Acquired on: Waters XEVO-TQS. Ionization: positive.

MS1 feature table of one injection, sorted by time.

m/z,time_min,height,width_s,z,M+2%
228.816,7.23,6.2e6,14,-,-
229.132,7.23,6.1e6,5,-,-
250.828,7.23,6.1e6,34,-,-
170.939,7.23,5.9e6,5,-,-
278.975,7.24,7.1e7,4,-,-
278.912,7.24,6.9e7,4,-,-
279.228,7.24,6.8e7,4,-,-
278.849,7.24,6.7e7,4,-,-
278.786,7.24,6.7e7,4,-,-
279.102,7.24,6.6e7,4,-,-
279.039,7.24,6.5e7,4,-,-
278.722,7.24,6.2e7,4,-,-
279.165,7.24,6.1e7,4,-,-
279.292,7.24,5.8e7,5,-,-
278.659,7.24,5.6e7,5,-,-
278.596,7.24,5.0e7,5,-,-
279.355,7.24,4.8e7,4,-,-
355.132,7.24,4.5e7,3,-,-
355.005,7.24,4.5e7,3,-,-
355.068,7.24,4.2e7,3,-,-
354.879,7.24,4.2e7,3,-,-
354.942,7.24,4.0e7,3,-,-
355.195,7.24,3.8e7,3,-,-
354.752,7.24,3.7e7,3,-,-
279.418,7.24,3.6e7,3,-,-
296.939,7.24,3.5e7,3,-,-
355.258,7.24,3.4e7,3,-,-
354.689,7.24,3.4e7,3,-,-
297.066,7.24,3.2e7,3,-,-
279.481,7.24,3.1e7,3,-,-
297.192,7.24,3.1e7,3,-,-
288.020,7.24,3.0e7,8,-,-
355.322,7.24,3.0e7,3,-,-
296.876,7.24,2.9e7,3,-,-
354.626,7.24,2.7e7,3,-,-
287.957,7.24,2.7e7,3,-,-
278.533,7.24,2.4e7,4,-,-
215.090,7.24,1.1e7,15,-,-
215.027,7.24,9.1e6,59,-,-
215.343,7.24,8.0e6,20,-,-
199.719,7.24,7.7e6,36,-,-
215.153,7.24,7.7e6,59,-,-
229.069,7.24,7.4e6,9,-,-
216.988,7.24,7.2e6,25,-,-
261.201,7.24,7.2e6,9,-,-
208.701,7.24,6.8e6,24,-,-
217.051,7.24,6.7e6,34,-,-
216.798,7.24,6.5e6,7,-,-
250.891,7.24,6.3e6,33,-,-
113.885,7.24,5.9e6,4,-,-
250.765,7.24,5.8e6,10,-,-
243.933,7.26,2.2e7,8,-,-
896.070,7.26,8.7e6,29,-,-
238.683,7.26,5.4e6,21,-,-
138.301,7.26,5.4e6,21,-,-
896.007,7.26,5.3e6,20,-,-
117.934,7.26,5.1e6,10,-,-
208.575,7.26,4.9e6,21,-,-
177.138,7.28,1.8e7,4,-,-
244.503,7.28,1.7e7,4,-,-
256.963,7.28,9.0e6,17,-,-
256.837,7.28,8.8e6,59,-,-
256.647,7.28,8.5e6,48,-,-
256.584,7.28,8.1e6,15,-,-
182.641,7.28,7.9e6,49,-,-
256.774,7.28,7.9e6,20,-,-
257.090,7.28,7.1e6,21,-,-
896.260,7.28,7.1e6,22,-,-
257.280,7.28,6.8e6,9,-,-
257.153,7.28,6.5e6,15,-,-
238.620,7.28,5.1e6,9,-,-
148.927,7.30,3.9e7,4,-,-
149.117,7.30,3.9e7,4,-,-
148.801,7.30,3.9e7,4,-,-
148.864,7.30,3.8e7,4,-,-
148.738,7.30,3.8e7,4,-,-
148.674,7.30,3.7e7,4,-,-
148.611,7.30,3.5e7,4,-,-
149.054,7.30,3.4e7,3,-,-
148.548,7.30,2.7e7,3,-,-
244.882,7.30,2.5e7,4,-,-
149.244,7.30,2.5e7,4,-,-
244.692,7.30,2.4e7,4,-,-
244.566,7.30,2.2e7,4,-,-
244.756,7.30,2.0e7,4,-,-
244.819,7.30,2.0e7,4,-,-
245.009,7.30,2.0e7,4,-,-
244.629,7.30,1.8e7,5,-,-
245.135,7.30,1.7e7,7,-,-
244.945,7.30,1.7e7,4,-,-
245.072,7.30,1.7e7,4,-,-
245.198,7.30,1.5e7,4,-,-
176.822,7.30,1.5e7,4,-,-
177.075,7.30,1.4e7,5,-,-
177.012,7.30,1.4e7,4,-,-
176.632,7.30,1.3e7,3,-,-
245.262,7.30,1.2e7,4,-,-
256.710,7.30,7.9e6,26,-,-
257.027,7.30,7.5e6,28,-,-
180.870,7.30,5.4e6,9,-,-
